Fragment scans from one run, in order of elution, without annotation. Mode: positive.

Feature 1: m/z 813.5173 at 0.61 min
strong (>30%): 287.8998 285.9027 169.9857
medium (5-30%): 463.9788 374.9417 347.8535 345.8583 343.8599 316.9818 256.8202 227.9435 114.8933 112.8957 98.9190 96.9218 82.9449 80.9478
weak (<5%): 185.9592

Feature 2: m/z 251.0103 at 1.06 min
strong (>30%): 176.9742
medium (5-30%): 251.0106 233.0327 205.0381 202.9896 201.9927 184.9792 175.9773 160.9790 158.9638 146.9634 128.9533
weak (<5%): 223.0478 199.9898 174.9744 142.9688 69.0701 59.0494

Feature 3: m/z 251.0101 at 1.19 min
strong (>30%): 176.9743
medium (5-30%): 251.0109 233.0334 233.0006 223.0107 222.0133 205.0378 202.9893 175.9766 160.9796 158.9636 128.9533
weak (<5%): 201.9920 195.1019 184.9794 95.0854 81.0698 57.0703

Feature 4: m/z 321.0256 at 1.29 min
strong (>30%): 221.0105
medium (5-30%): 246.9790 229.0183 228.9685 202.9999
weak (<5%): 321.0281 244.0263 211.0077 199.0077 149.0123

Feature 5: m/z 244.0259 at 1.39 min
strong (>30%): 221.0105
medium (5-30%): 202.9998 164.9846
weak (<5%): 244.0261 218.9945 202.9708 158.9806 146.9737

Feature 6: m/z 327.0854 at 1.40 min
strong (>30%): 209.0598
medium (5-30%): 251.0461 235.0488 234.0532 233.0341 202.0174 173.0389 164.9846 153.0699 98.9842
weak (<5%): 302.9993 284.9985 244.9425 205.0379 163.1478 135.0330 135.0232 95.0487

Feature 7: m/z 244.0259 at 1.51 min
strong (>30%): 221.0105
medium (5-30%): 202.9995 164.9845
weak (<5%): 244.0271 218.9946 202.9713 158.9813 146.9739

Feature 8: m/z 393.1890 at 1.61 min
strong (>30%): 280.1064 262.0958
medium (5-30%): 319.1536 167.0227 149.0122 131.0013
weak (<5%): 303.1218

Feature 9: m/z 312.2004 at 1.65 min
strong (>30%): 132.1018 86.0964
medium (5-30%): 256.0425
weak (<5%): 238.0320

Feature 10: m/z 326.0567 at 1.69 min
strong (>30%): 270.0315 252.0210
medium (5-30%): 326.0575 234.0102 161.9606 148.1118
weak (<5%): 303.1762 293.0472 288.0415 275.0368 266.0452 265.1542 233.0327 177.9925 165.1386 159.9820

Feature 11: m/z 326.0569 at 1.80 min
strong (>30%): 270.0315 252.0210
medium (5-30%): 326.0575 177.9922 161.9610 159.9817 131.9486
weak (<5%): 288.0421 275.0365 234.0109 218.0235 179.9698 149.9612 148.1122 90.9461

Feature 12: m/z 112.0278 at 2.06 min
strong (>30%): 93.0202 84.0150
medium (5-30%): 90.0150 75.0096 56.9651
weak (<5%): 99.0201 74.9753 57.0339

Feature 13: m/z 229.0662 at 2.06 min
strong (>30%): 229.0678 209.0598 199.0078 164.9844 154.9816
medium (5-30%): 211.0077 205.9873 188.0003 180.9973 173.0390 172.9922 168.9971 155.0293 142.9817 135.0231 113.9636
weak (<5%): 153.0337 131.9741

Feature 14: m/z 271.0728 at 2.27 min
strong (>30%): 271.0735
medium (5-30%): 253.0628 230.0697 149.0121 131.0015
weak (<5%): 248.0800 200.0592 190.0165 174.0438 172.0051 167.0228

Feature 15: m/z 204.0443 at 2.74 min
strong (>30%): 181.0286 163.0178 145.0075
medium (5-30%): 151.0181 121.9578
weak (<5%): 162.0311 145.0648 139.9818 133.0078 124.1117 97.0070 81.0004

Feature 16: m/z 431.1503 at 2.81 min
strong (>30%): 288.1258
medium (5-30%): 306.1362 260.1310 198.1486 126.0219
weak (<5%): 357.0416 339.0314 287.1384 278.1415 242.1748 224.1643 135.1168

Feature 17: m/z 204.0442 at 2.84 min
strong (>30%): 181.0285 163.0179 145.0075
medium (5-30%): 151.0181 145.0842 121.9578
weak (<5%): 204.0445 162.0304 139.9816 133.0075 125.0025 81.0005

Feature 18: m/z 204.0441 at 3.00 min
strong (>30%): 181.0285 163.0178 145.0075
medium (5-30%): 151.0180 121.9578
weak (<5%): 186.0339 162.0303 139.9819 133.0075 97.0077 81.0004

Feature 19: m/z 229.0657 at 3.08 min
strong (>30%): 209.0598 199.0078 188.0003 164.9844
medium (5-30%): 211.0077 205.9879 205.0648 180.9973 173.0390 172.9922 168.9975 155.0293 154.9814 142.9819 135.0231 131.9741 116.9631 113.9636

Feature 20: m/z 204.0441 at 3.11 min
strong (>30%): 181.0286 163.0179 145.0075
medium (5-30%): 151.0181 133.0076 121.9578
weak (<5%): 186.0911 162.0309 139.9820 139.9688 97.0075 81.0005

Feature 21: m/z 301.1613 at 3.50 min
strong (>30%): 301.1616 180.1018
medium (5-30%): 179.0937 122.0600

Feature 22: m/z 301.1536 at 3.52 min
strong (>30%): 180.1018 122.0601
medium (5-30%): 179.0937 144.0808
weak (<5%): 255.1131 241.1327

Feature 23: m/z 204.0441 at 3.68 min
strong (>30%): 181.0285 163.0179 145.0075
medium (5-30%): 151.0181 121.9578
weak (<5%): 204.0447 186.0333 162.0307 139.9818 139.9693 133.0075 97.0077 81.0005

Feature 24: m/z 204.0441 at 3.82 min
strong (>30%): 181.0285 163.0178 145.0075
medium (5-30%): 151.0181 133.0074 121.9578
weak (<5%): 162.0309 139.9819 139.9686 97.0077

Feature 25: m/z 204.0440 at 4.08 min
strong (>30%): 181.0286 163.0179 145.0075
medium (5-30%): 151.0181 145.0838 144.0808 121.9578
weak (<5%): 204.0449 186.0340 162.0314 139.9816 139.9688 133.0076

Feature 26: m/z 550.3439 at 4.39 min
strong (>30%): 550.3455 363.2252
medium (5-30%): 244.0641
weak (<5%): 481.2426 349.2073 193.1304 146.8535 137.8598 126.0220

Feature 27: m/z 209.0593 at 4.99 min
strong (>30%): 209.0598 173.0388 135.0231 84.9596
medium (5-30%): 191.0494 161.0387 153.0338 143.9968 133.0075 125.9862 125.9537 123.0231 102.9702
weak (<5%): 167.0125 149.0387 147.0233 120.9809 117.9592

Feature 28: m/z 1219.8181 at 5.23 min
strong (>30%): 371.2571 353.2465 335.2360
medium (5-30%): 389.2675 317.2255 271.1685 253.1581 245.1531
weak (<5%): 311.2000 297.1842 285.1842 235.1476 227.1425

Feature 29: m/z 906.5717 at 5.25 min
strong (>30%): 464.2823
medium (5-30%): 339.2676 321.2575 215.1790 126.0218
weak (<5%): 382.2037 354.1718 328.1564 302.1415 229.1590 208.0628 161.1328 135.1170

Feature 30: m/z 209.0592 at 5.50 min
strong (>30%): 209.0598 135.0231 125.9862 84.9596
medium (5-30%): 191.0494 173.0388 161.0388 153.0337 143.9967 125.9538 123.0231 117.9592 102.9701
weak (<5%): 167.0130 149.0392 133.0075 120.9806 85.9631

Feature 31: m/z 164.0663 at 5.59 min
strong (>30%): 118.0348 100.0242
medium (5-30%): 149.0121 141.0507 123.0402 121.9578 115.0866 105.0334 82.0137
weak (<5%): 132.0493 131.0014 123.9549

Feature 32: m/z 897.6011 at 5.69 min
strong (>30%): 489.3179 489.2357 453.2578 80.9479
medium (5-30%): 431.2749

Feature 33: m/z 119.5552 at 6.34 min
strong (>30%): 79.0212
medium (5-30%): 100.0243 99.0421 88.0350 74.0600 63.9980
weak (<5%): 118.0346 103.0239 91.0542 90.0369 61.0109 56.0498

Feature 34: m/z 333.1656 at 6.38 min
strong (>30%): 333.1664
medium (5-30%): 269.0205 216.3887 83.8480 73.4100 69.1505
weak (<5%): 80.4432 63.1184

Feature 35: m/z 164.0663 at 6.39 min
strong (>30%): 118.0348 115.0865 100.0242
medium (5-30%): 149.0120 141.0506 131.0016 123.0401 121.9578 105.0334 82.0137
weak (<5%): 132.0493 123.9546 56.9651

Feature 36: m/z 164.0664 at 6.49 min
strong (>30%): 118.0349 100.0243
medium (5-30%): 149.0121 141.0506 131.0016 123.0402 115.0866 105.0334 82.0138
weak (<5%): 132.0492 123.9548 121.9578 56.9651

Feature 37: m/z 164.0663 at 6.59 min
strong (>30%): 118.0348 100.0242
medium (5-30%): 149.0121 141.0508 123.0401 115.0865 105.0335 82.0137
weak (<5%): 131.0018 123.9549 121.9577

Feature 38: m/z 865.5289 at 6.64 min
strong (>30%): 437.2630 80.9478
medium (5-30%): 473.2397
weak (<5%): 473.3206 415.2806

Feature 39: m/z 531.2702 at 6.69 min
strong (>30%): 429.1930 373.1667
medium (5-30%): 467.2101 466.2178 449.2011 447.2037 431.2084 413.1981 411.1830 391.1763
weak (<5%): 470.2180 465.2150 448.2071 412.2004 409.1662 393.1825 339.1618 174.9899

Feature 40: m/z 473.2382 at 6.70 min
strong (>30%): 80.9478
medium (5-30%): 437.2631 435.2472 82.9449
weak (<5%): 449.2547 436.2513 431.2483

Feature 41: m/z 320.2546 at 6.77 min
strong (>30%): 320.2562
medium (5-30%): 215.9268 210.9219 192.9113
weak (<5%): 238.0255 233.9386 80.9478 76.8752

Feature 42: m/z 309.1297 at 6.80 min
strong (>30%): 309.1305 220.9061
medium (5-30%): 221.9063 202.8960
weak (<5%): 244.9229 243.9220 239.9166 238.9159 210.9204 203.8955 184.8834 183.0118 137.0684 109.1013 96.9760 59.0493

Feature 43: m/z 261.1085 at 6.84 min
strong (>30%): 261.1071
medium (5-30%): 201.0719 173.0237 116.0698 104.9665 90.9764 62.8928 60.9598 50.9957

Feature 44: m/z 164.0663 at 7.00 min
strong (>30%): 118.0348 100.0243
medium (5-30%): 149.0121 141.0506 131.0015 123.0401 115.0866 105.0335 82.0137
weak (<5%): 132.0494 121.9582

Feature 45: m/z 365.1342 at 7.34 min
strong (>30%): 365.1357 184.8888
medium (5-30%): 343.1006 286.7272 164.9716 137.0686 90.9766 80.9480

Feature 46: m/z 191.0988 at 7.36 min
strong (>30%): 105.9629
medium (5-30%): 167.9635 149.9529 149.0235 140.9514 128.0192
weak (<5%): 180.0439 172.0760 172.0311 151.0353 144.9823 141.9586 133.1464 130.0650 126.9721 121.1008 109.1010 107.8513

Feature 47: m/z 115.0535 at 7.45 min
strong (>30%): 87.0916 58.0654
medium (5-30%): 56.0498

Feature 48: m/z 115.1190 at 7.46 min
strong (>30%): 87.0916 58.0654
medium (5-30%): 56.0498

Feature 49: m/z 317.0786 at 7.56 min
strong (>30%): 238.0010 219.9901
medium (5-30%): 294.0650 276.0524 271.0477 261.0167 253.0366 214.9844 196.9738
weak (<5%): 221.0428 178.9637 130.9999 114.9354 88.0757 80.9478

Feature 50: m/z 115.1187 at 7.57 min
strong (>30%): 87.0916 58.0654
medium (5-30%): 56.0498

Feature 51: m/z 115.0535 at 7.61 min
strong (>30%): 87.0916 58.0654
medium (5-30%): 56.0498

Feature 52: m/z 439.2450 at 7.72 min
strong (>30%): 357.1467 339.1825 299.1152 289.0938 271.0836 215.0574 203.0211 189.0056
medium (5-30%): 373.1876 355.1767 337.1661 312.1106 217.0354 213.0418 199.0260 185.0107 174.9901 170.9948

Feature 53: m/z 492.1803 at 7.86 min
strong (>30%): 446.1505 428.1400
medium (5-30%): 451.1544 427.1373 423.1324 357.1470 348.1839 288.1379 280.6896 260.1057 247.0991 246.0904 233.0821 229.9301 205.0533 90.9770 82.9451 80.9482

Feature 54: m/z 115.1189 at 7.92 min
strong (>30%): 87.0916 58.0654
medium (5-30%): 56.0498

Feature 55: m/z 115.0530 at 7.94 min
strong (>30%): 87.0917 58.0654
medium (5-30%): 56.0498

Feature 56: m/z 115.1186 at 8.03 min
strong (>30%): 87.0916 58.0654
medium (5-30%): 56.0498

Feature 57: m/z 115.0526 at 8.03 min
strong (>30%): 87.0916 58.0654
medium (5-30%): 56.0498

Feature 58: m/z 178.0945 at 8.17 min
strong (>30%): 137.0685
medium (5-30%): 155.9745 128.9505 119.0492 111.9684 88.0217 58.0654
weak (<5%): 136.0864 129.9788 91.0542

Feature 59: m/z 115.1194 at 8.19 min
strong (>30%): 87.0916 58.0654
medium (5-30%): 56.0498

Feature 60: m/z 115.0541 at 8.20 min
strong (>30%): 87.0916 58.0654
medium (5-30%): 56.0498

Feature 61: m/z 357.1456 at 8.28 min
strong (>30%): 113.0706 80.9479
medium (5-30%): 244.8914 218.1705 161.8797

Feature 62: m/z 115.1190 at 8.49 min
strong (>30%): 87.0916 58.0654
medium (5-30%): 56.0498

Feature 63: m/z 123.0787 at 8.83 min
strong (>30%): 82.0525
medium (5-30%): 123.0800 81.0447
weak (<5%): 95.0603 83.0601 54.0341

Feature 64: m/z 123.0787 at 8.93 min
strong (>30%): 82.0525
medium (5-30%): 123.0799
weak (<5%): 95.0602 81.0447

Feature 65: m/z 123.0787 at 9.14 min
strong (>30%): 82.0525
medium (5-30%): 123.0797
weak (<5%): 81.0447

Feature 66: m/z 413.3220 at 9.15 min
strong (>30%): 413.3235
medium (5-30%): 372.1663 371.1620

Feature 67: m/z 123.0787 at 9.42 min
strong (>30%): 82.0525
weak (<5%): 123.0788 81.0448

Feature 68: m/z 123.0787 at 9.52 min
strong (>30%): 82.0525
medium (5-30%): 81.0446
weak (<5%): 123.0788 95.0603 83.0602 54.0342

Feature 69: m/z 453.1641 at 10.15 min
strong (>30%): 385.1779 371.1623
medium (5-30%): 240.2482 158.9656 154.1834 132.1493 90.9766 80.9478 61.9915

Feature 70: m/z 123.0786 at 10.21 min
strong (>30%): 82.0525
medium (5-30%): 123.0789
weak (<5%): 81.0447

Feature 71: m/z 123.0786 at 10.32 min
strong (>30%): 82.0525
medium (5-30%): 123.0788 81.0447
weak (<5%): 95.0604 54.0341

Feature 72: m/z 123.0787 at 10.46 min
strong (>30%): 82.0525
medium (5-30%): 123.0788
weak (<5%): 81.0447

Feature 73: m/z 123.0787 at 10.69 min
strong (>30%): 82.0525
medium (5-30%): 123.0789
weak (<5%): 81.0448

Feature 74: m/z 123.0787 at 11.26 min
strong (>30%): 82.0525
medium (5-30%): 123.0788 81.0447
weak (<5%): 95.0602

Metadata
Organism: Panthera leo
Mass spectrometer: Q Exactive
Sample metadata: extract: 50% methanol; method: LC-MS/MS, Q Exactive, DDA; material: feces
Project: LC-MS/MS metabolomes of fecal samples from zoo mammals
